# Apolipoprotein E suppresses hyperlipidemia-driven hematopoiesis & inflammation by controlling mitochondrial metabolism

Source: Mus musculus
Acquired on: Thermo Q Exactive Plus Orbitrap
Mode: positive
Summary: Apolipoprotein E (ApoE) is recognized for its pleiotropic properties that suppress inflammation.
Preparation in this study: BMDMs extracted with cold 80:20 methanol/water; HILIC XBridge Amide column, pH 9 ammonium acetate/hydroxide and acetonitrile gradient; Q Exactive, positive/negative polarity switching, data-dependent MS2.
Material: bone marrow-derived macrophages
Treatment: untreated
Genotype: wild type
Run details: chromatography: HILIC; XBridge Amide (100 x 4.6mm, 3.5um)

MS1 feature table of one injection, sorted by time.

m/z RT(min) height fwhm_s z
272.222 3.08 3.7e6 10 1
452.395 3.08 3.4e6 8 1
255.196 3.08 3.0e6 10 1
496.421 3.08 3.0e6 8 1
415.282 3.08 2.2e6 8 -
443.334 3.08 1.8e6 8 -
438.379 3.11 8.6e6 10 1
482.405 3.11 8.0e6 8 1
444.332 3.11 7.7e6 8 1
424.363 3.11 5.6e6 8 1
400.305 3.11 4.0e6 10 1
380.337 3.11 3.7e6 8 1
503.335 3.11 3.6e6 8 1
459.308 3.11 3.4e6 8 1
465.261 3.11 3.1e6 8 1
366.321 3.11 2.4e6 8 1
322.295 3.11 2.4e6 10 -
540.447 3.11 2.4e6 10 1
241.180 3.11 2.0e6 10 -
258.207 3.11 1.9e6 10 -
445.293 3.11 1.8e6 8 -
493.314 3.11 1.6e6 8 1
324.274 3.14 1.8e7 8 1
488.358 3.14 1.2e7 8 1
307.248 3.14 6.8e6 8 1
526.432 3.14 6.6e6 8 1
468.389 3.14 5.2e6 10 1
509.288 3.14 5.1e6 10 1
547.361 3.14 3.8e6 10 1
345.204 3.14 3.5e6 8 -
591.387 3.14 3.2e6 8 1
410.348 3.14 3.0e6 10 1
320.280 3.14 2.8e6 8 1
308.280 3.14 2.7e6 10 -
489.319 3.14 2.3e6 8 1
584.473 3.14 2.1e6 8 1
628.499 3.14 1.8e6 8 1
329.230 3.14 1.7e6 10 -
532.385 3.17 1.4e7 7 1
597.340 3.17 7.7e6 8 1
553.314 3.17 6.5e6 8 1
570.457 3.17 5.0e6 8 1
512.416 3.17 4.8e6 8 1
556.441 3.17 4.0e6 8 1
498.400 3.17 3.7e6 8 1
454.374 3.17 3.4e6 8 1
306.264 3.17 3.3e6 8 1
302.233 3.17 3.2e6 10 1
533.346 3.17 2.5e6 8 1
332.280 3.17 2.3e6 8 -
440.358 3.17 2.3e6 8 1
635.412 3.17 2.2e6 8 1
577.371 3.17 2.2e6 8 1
396.332 3.17 2.2e6 10 1
285.206 3.17 2.0e6 10 -
621.398 3.17 1.8e6 8 1
519.330 3.17 1.6e6 8 1
404.207 3.20 7.3e7 8 1
387.180 3.20 1.7e7 8 1
576.410 3.20 1.5e7 8 1
620.436 3.20 1.5e7 8 1
641.365 3.20 7.4e6 8 1
288.217 3.20 4.4e6 8 1
614.483 3.20 3.7e6 8 1
294.227 3.20 3.7e6 8 1
368.264 3.20 3.6e6 8 -
258.170 3.20 3.6e6 8 -
542.426 3.20 3.5e6 8 1
600.468 3.20 3.3e6 10 1
658.509 3.20 3.0e6 7 1
586.452 3.20 3.0e6 8 1
271.191 3.20 2.6e6 8 -
644.494 3.20 2.5e6 8 1
409.162 3.20 2.5e6 8 1
484.384 3.20 2.3e6 8 -
563.355 3.20 2.0e6 8 1
528.411 3.20 1.8e6 8 -
702.535 3.20 1.8e6 8 -
679.437 3.20 1.7e6 10 1
425.136 3.22 2.0e7 8 1
664.462 3.22 1.1e7 8 1
445.233 3.22 1.1e7 10 1
387.193 3.22 7.7e6 8 1
708.488 3.22 7.7e6 8 1
685.391 3.22 5.0e6 8 1
343.188 3.22 3.6e6 8 -
324.202 3.22 2.8e6 10 -
630.478 3.22 2.0e6 8 1
244.154 3.22 1.7e6 8 -
305.269 3.22 1.6e6 10 -
310.222 3.25 2.8e7 8 1
83.060 3.25 1.7e7 33 -
293.196 3.25 1.3e7 8 1
331.152 3.25 7.3e6 10 1
752.513 3.25 6.0e6 8 1
729.417 3.25 4.1e6 8 1
796.540 3.25 3.8e6 7 1
228.196 3.25 3.6e6 10 -
773.443 3.25 2.8e6 8 1
315.178 3.25 2.7e6 10 -
132.102 3.25 2.4e6 61 -
291.253 3.25 1.9e6 12 -
840.565 3.25 1.6e6 8 1
817.470 3.25 1.6e6 7 1
316.212 3.33 4.1e6 12 1
214.180 3.33 2.3e6 10 1
254.160 3.36 4.5e6 8 1
224.186 3.39 8.8e6 8 1
207.159 3.39 8.2e6 8 1
266.196 3.39 5.3e6 8 -
249.170 3.39 4.6e6 8 1
287.126 3.39 3.5e6 7 1
245.115 3.39 2.9e6 7 -
271.152 3.39 2.5e6 8 -
64.016 3.42 2.1e6 69 -
240.181 3.45 1.3e8 8 1
261.110 3.45 2.2e7 8 1
326.254 3.45 2.0e7 8 1
309.227 3.45 1.5e7 8 1
331.209 3.45 1.4e7 8 1
347.183 3.45 1.4e7 8 1
223.154 3.45 7.5e6 8 1
245.136 3.45 3.9e6 8 1
282.191 3.45 2.9e6 8 -
485.358 3.45 2.2e6 8 1
521.335 3.45 2.1e6 10 1
243.183 3.45 2.0e6 8 2
83.060 3.47 1.8e7 26 1
81.045 3.47 6.6e6 61 1
330.246 3.47 2.5e6 7 1
247.154 3.47 1.9e6 8 1
251.185 3.50 2.7e8 8 1
273.167 3.50 7.4e7 7 1
289.141 3.50 7.1e7 8 1
268.212 3.50 3.8e7 8 1
251.172 3.53 1.9e6 8 -
854.567 3.56 1.8e6 8 1
820.620 3.58 1.0e7 8 1
822.635 3.58 8.9e6 8 1
818.605 3.58 6.8e6 7 1
858.593 3.58 4.5e6 5 1
856.582 3.58 3.1e6 5 -
842.589 3.58 3.0e6 10 1
790.574 3.58 2.4e6 8 1
860.613 3.58 1.7e6 7 -
794.604 3.61 7.0e7 8 1
836.614 3.61 1.8e7 8 1
766.573 3.61 1.8e7 8 1
834.600 3.61 1.4e7 8 1
792.589 3.61 1.4e7 8 1
838.629 3.61 8.2e6 8 1
832.587 3.61 5.5e6 8 1
85.398 3.61 3.0e6 8 -
780.589 3.61 2.9e6 8 1
816.574 3.61 2.9e6 8 1
782.601 3.61 2.9e6 11 1
88.289 3.61 2.8e6 7 -
810.599 3.64 7.6e7 8 1
768.589 3.64 7.2e7 8 1
808.584 3.64 5.8e7 8 1
806.570 3.64 1.6e7 8 1
237.170 3.64 3.6e6 8 -
90.066 3.64 2.8e6 7 -
89.842 3.64 2.3e6 7 -
782.568 3.67 1.0e8 7 1
780.553 3.67 9.4e6 8 1
740.558 3.67 4.0e6 8 1
754.572 3.67 2.9e6 10 1
796.583 3.67 2.7e6 8 1
215.125 3.67 2.2e6 8 -
772.620 3.67 1.9e6 10 1
820.524 3.67 1.7e6 7 1
786.599 3.69 4.5e7 10 1
193.143 3.69 1.0e7 8 1
746.605 3.69 6.7e6 8 1
210.170 3.69 5.9e6 8 1
231.099 3.69 4.1e6 8 -
750.542 3.69 4.0e6 10 1
84.508 3.69 3.6e6 7 -
772.583 3.69 3.4e6 8 1
744.589 3.69 3.2e6 10 1
86.951 3.69 2.9e6 10 -
752.557 3.69 2.9e6 10 1
748.526 3.69 2.2e6 8 1
87.399 3.69 1.8e6 8 -
760.583 3.72 1.0e8 8 1
758.568 3.72 3.0e7 10 1
724.527 3.72 9.3e6 8 1
718.574 3.72 5.5e6 7 1
768.553 3.72 3.6e6 7 1
756.552 3.72 3.2e6 8 1
774.598 3.72 2.6e6 8 1
754.536 3.72 2.4e6 8 1
84.620 3.72 2.0e6 7 -
732.553 3.75 6.4e7 7 1
360.362 3.75 5.1e7 5 1
746.569 3.75 9.5e6 7 1
706.537 3.75 7.2e6 5 1
730.538 3.75 5.8e6 5 1
388.394 3.75 4.3e6 7 -
